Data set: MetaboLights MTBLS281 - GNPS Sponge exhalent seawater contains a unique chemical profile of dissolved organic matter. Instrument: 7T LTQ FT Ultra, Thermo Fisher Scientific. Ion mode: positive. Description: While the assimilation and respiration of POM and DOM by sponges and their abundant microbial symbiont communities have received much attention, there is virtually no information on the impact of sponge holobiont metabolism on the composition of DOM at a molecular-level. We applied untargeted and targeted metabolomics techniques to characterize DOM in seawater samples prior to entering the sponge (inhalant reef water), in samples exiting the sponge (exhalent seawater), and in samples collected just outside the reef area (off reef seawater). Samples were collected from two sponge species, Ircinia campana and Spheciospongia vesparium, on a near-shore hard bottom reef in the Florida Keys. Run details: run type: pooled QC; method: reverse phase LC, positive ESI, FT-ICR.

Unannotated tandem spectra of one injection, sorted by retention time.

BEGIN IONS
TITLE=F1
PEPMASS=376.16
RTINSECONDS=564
302.177 4
313.220 7
314.278 8
315.204 5
316.238 8
329.143 5
330.220 17
331.151 10
332.201 16
340.102 14
341.091 7
344.238 5
345.191 5
346.295 4
357.217 29
358.124 100
359.067 30
END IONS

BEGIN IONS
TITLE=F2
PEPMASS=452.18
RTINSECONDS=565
203.150 7
218.092 11
332.238 6
389.097 6
390.144 44
391.208 12
392.127 6
405.107 5
406.173 15
407.103 14
408.080 49
409.195 10
414.992 7
416.143 26
417.073 13
420.194 5
433.192 34
434.130 100
435.106 31
END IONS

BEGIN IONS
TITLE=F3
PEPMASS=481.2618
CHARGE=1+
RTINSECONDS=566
392.279 5
417.067 5
419.041 6
420.298 6
421.155 6
435.081 10
436.281 15
437.158 24
438.232 7
444.322 9
445.124 18
446.176 7
448.382 7
449.223 7
450.230 5
451.323 6
462.256 51
463.206 100
464.149 37
471.532 6
472.323 4
END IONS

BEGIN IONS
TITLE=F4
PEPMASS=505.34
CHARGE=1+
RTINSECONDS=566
372.237 5
423.219 5
443.175 7
445.253 5
451.161 4
459.097 26
460.240 100
461.255 15
462.343 5
469.153 23
470.188 8
487.106 94
488.093 34
END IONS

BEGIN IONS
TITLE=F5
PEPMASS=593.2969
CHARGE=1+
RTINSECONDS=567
217.172 15
218.135 11
276.093 12
277.122 5
398.159 27
399.334 4
472.064 4
521.359 8
531.187 7
547.199 6
549.312 20
557.102 14
558.163 6
562.181 6
574.304 12
575.183 100
576.116 36
583.940 5
584.722 5
END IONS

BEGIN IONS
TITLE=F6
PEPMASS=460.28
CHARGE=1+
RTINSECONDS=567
132.944 13
176.998 31
220.961 13
239.119 4
265.135 15
309.184 10
327.194 7
330.184 5
353.111 11
371.216 16
397.129 8
398.303 5
399.185 5
414.151 10
415.199 24
416.106 23
417.172 6
424.124 9
425.111 14
432.288 5
441.243 26
442.172 100
443.162 40
END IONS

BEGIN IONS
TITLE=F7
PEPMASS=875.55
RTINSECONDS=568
335.275 8
431.151 6
553.219 5
571.197 5
604.299 4
639.272 5
652.598 7
663.689 5
670.368 8
707.459 5
721.668 13
752.165 12
771.140 6
788.322 4
794.728 6
803.686 17
813.313 15
815.444 6
816.823 5
825.511 10
829.795 6
830.815 17
831.402 24
838.973 21
848.604 6
856.505 5
857.207 100
865.899 11
END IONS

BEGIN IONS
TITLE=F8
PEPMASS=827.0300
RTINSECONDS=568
437.409 6
446.124 6
520.383 7
588.360 10
600.360 11
626.257 7
679.335 6
690.625 10
712.409 6
736.857 12
743.913 12
763.171 11
765.141 13
766.481 6
777.369 8
782.328 39
783.300 23
790.133 32
791.097 47
797.036 9
800.315 8
804.290 12
805.178 9
808.128 100
808.751 46
809.303 73
809.984 22
811.087 35
END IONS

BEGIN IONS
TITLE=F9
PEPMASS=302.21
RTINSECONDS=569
149.124 4
159.052 4
174.064 6
176.136 4
199.097 4
200.063 6
202.110 7
229.063 7
233.125 4
233.997 5
241.162 4
242.069 8
243.081 5
244.113 26
246.105 6
256.123 17
257.007 13
258.197 19
259.135 12
260.107 8
266.169 10
267.203 6
274.206 9
275.079 5
283.192 9
284.148 100
285.041 37
293.313 5
END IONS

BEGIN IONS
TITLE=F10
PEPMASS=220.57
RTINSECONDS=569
148.049 4
149.175 5
152.028 5
161.037 10
163.006 5
164.107 8
174.021 7
175.047 19
175.966 9
177.008 13
178.041 11
179.089 12
189.107 4
192.041 30
193.130 24
202.029 100
203.056 84
204.025 12
210.944 8
END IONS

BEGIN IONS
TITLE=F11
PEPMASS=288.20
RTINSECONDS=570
134.127 6
172.068 8
198.163 4
200.107 22
214.196 5
228.159 6
242.163 48
243.030 5
244.050 6
270.190 100
271.047 7
END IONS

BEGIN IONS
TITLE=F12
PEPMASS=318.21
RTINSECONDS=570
171.998 11
176.093 5
214.157 100
232.232 6
258.159 9
259.001 7
260.132 5
272.172 18
273.022 6
274.133 12
281.997 8
286.051 6
290.039 10
300.150 86
300.997 21
309.126 5
END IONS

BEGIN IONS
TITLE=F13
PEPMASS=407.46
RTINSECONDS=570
205.019 6
276.076 4
309.155 5
343.117 8
345.175 7
346.187 9
347.057 5
348.396 4
361.030 12
362.244 8
363.206 15
364.217 11
371.119 11
372.315 14
375.042 5
389.133 100
390.167 51
END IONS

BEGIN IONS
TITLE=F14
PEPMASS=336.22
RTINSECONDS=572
144.007 6
205.070 5
226.200 6
274.180 7
276.158 8
290.170 19
291.135 4
292.163 11
300.103 8
301.112 4
304.253 5
308.132 7
318.166 100
319.101 15
327.363 5
END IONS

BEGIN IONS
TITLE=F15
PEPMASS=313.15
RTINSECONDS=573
148.017 5
148.930 13
165.942 28
295.067 21
296.104 100
END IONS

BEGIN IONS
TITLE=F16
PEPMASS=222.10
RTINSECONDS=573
87.929 15
116.039 10
129.929 13
147.968 43
162.170 5
163.994 6
176.020 9
176.940 4
178.028 6
180.026 11
193.127 6
194.095 9
203.079 14
204.098 100
205.121 9
END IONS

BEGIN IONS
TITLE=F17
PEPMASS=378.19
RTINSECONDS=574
332.187 6
333.203 5
334.186 7
342.144 4
359.214 12
360.186 100
361.177 23
END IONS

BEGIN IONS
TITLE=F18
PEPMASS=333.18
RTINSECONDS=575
193.185 6
259.194 4
271.242 4
274.117 5
287.048 19
288.128 6
289.135 15
296.998 9
301.036 6
305.166 13
315.148 100
316.207 18
324.266 7
END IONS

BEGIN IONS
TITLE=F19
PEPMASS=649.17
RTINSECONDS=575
569.457 8
587.252 9
595.086 5
599.504 4
603.092 5
604.292 11
605.213 29
612.227 5
613.120 25
613.945 5
630.284 28
631.159 100
632.162 7
639.903 11
END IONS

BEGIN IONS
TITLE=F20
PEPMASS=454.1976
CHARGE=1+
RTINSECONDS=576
176.096 4
178.123 4
220.193 19
248.163 7
262.132 8
263.077 10
276.205 7
334.195 15
348.150 6
392.124 100
393.197 21
400.228 6
410.166 43
411.174 7
418.162 16
419.134 7
435.199 12
436.183 40
437.122 11
END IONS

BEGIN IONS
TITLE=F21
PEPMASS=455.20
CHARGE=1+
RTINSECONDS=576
176.029 5
178.068 6
220.195 30
221.149 6
248.150 9
260.261 5
262.168 9
263.082 16
276.166 12
288.267 6
334.207 28
335.157 6
348.127 7
350.145 4
356.305 4
374.280 4
392.156 100
393.195 34
394.156 52
400.268 5
410.198 47
411.131 21
412.225 22
418.203 23
419.203 12
436.175 36
437.105 36
438.195 16
END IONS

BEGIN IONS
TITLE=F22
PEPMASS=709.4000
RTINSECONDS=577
611.074 4
647.267 6
656.487 4
665.184 17
666.206 6
673.221 17
677.194 7
691.148 100
692.227 13
END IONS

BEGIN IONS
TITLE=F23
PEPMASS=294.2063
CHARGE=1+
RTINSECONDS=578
158.908 4
179.129 6
185.138 5
189.060 6
199.100 18
203.083 5
213.191 16
217.055 9
223.180 4
231.116 22
241.130 28
247.152 6
248.091 12
249.108 13
250.109 5
252.110 12
258.143 74
259.160 100
275.252 5
276.067 52
277.080 14
294.203 11
END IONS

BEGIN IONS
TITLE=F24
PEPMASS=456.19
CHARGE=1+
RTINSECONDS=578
178.153 6
220.124 26
221.106 10
248.215 6
262.196 9
263.197 13
276.178 7
334.235 15
335.184 9
350.277 5
392.214 7
393.188 51
394.176 100
395.207 18
400.272 5
401.120 6
410.162 11
411.254 26
412.200 51
413.295 13
418.241 9
419.247 15
420.204 6
421.158 10
424.217 6
437.250 43
438.164 91
439.143 25
END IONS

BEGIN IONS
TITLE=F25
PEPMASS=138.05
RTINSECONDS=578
71.940 7
95.856 93
97.011 14
109.956 41
119.872 100
120.944 25
END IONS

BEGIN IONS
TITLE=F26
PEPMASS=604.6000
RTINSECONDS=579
524.721 4
531.187 4
542.228 5
543.306 9
558.174 7
559.313 7
560.206 13
561.129 8
568.238 11
569.080 16
586.220 100
587.102 56
588.314 5
END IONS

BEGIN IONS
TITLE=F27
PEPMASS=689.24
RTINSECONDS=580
383.112 5
530.085 5
601.309 4
625.579 4
626.224 8
627.139 15
628.372 5
629.380 4
634.982 8
644.222 11
645.271 18
646.165 5
652.304 6
653.219 16
654.029 7
658.747 5
661.204 5
666.843 4
670.308 54
671.219 100
672.146 18
674.249 4
679.654 7
END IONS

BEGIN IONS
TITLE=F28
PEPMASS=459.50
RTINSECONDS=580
397.172 10
398.251 10
399.122 5
400.156 5
413.068 7
414.221 10
415.198 24
416.187 11
423.158 16
424.227 17
432.125 4
441.134 100
442.178 77
443.338 6
450.379 6
END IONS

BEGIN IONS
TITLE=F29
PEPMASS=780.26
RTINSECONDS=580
384.219 4
419.157 5
433.981 8
479.032 4
617.314 5
653.343 5
655.013 8
682.335 5
716.559 5
718.194 9
736.421 26
743.988 6
744.535 14
747.985 7
750.258 10
761.375 13
762.175 100
763.028 16
771.861 6
END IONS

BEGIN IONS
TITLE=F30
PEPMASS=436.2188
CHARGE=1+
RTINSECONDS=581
126.009 24
143.045 6
168.181 7
170.046 42
241.100 5
319.254 5
363.047 100
374.273 6
375.159 18
376.205 4
390.182 9
392.299 12
400.122 10
417.241 22
418.198 96
419.173 28
END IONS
